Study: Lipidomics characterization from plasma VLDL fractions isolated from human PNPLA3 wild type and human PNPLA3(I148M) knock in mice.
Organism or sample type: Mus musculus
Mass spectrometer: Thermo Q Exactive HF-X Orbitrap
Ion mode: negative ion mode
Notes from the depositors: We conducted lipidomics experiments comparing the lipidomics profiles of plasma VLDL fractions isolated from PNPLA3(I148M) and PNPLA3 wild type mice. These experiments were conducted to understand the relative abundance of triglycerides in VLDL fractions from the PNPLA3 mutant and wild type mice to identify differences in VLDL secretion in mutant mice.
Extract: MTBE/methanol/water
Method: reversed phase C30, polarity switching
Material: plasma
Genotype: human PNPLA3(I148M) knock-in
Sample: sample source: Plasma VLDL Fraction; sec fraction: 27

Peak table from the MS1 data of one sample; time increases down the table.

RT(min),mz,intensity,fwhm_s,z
11.02,281.0835,2.4e5,105,-
11.02,652.4564,1.6e5,11,1
11.02,287.0985,9.9e4,26,-
11.02,403.0931,8.1e4,60,-
11.02,602.8544,8.0e4,5,-
11.02,554.9390,7.2e4,5,-
11.06,774.5306,3.2e5,11,1
11.08,249.9639,1.1e5,16,-
11.09,315.0820,6.9e4,6,-
11.11,514.8937,1.2e5,19,-
11.12,296.9820,2.9e5,219,-
11.12,249.1193,1.1e5,26,-
11.12,586.8380,8.4e4,7,-
11.12,818.5562,8.3e4,9,-
11.15,249.9638,9.3e4,4,-
11.16,250.9805,1.0e5,65,-
11.18,230.0413,8.3e4,55,-
11.18,534.9322,7.0e4,27,-
11.19,248.8302,1.1e5,10,-
11.19,250.1598,8.3e4,11,-
11.21,838.9491,1.0e5,49,-
11.21,247.7954,9.4e4,9,-
11.22,249.9638,1.1e5,5,-
11.25,248.9405,3.4e5,26,-
11.25,249.0018,2.9e5,15,-
11.25,868.5339,1.1e5,19,-
11.27,358.8994,3.0e5,6,-
11.27,314.9093,1.2e5,22,-
11.27,602.8539,7.3e4,27,-
11.28,350.8677,2.1e5,5,-
11.28,312.9113,2.1e5,11,-
11.28,562.8741,1.7e5,7,-
11.30,372.1272,8.9e4,39,-
11.30,786.5101,8.7e4,8,-
11.30,362.8761,8.6e4,16,-
11.31,848.5468,3.2e5,11,1
11.31,836.5465,2.4e5,8,1
11.31,396.8915,8.8e4,26,-
11.31,386.1303,7.5e4,11,-
11.33,803.5556,7.2e4,10,-
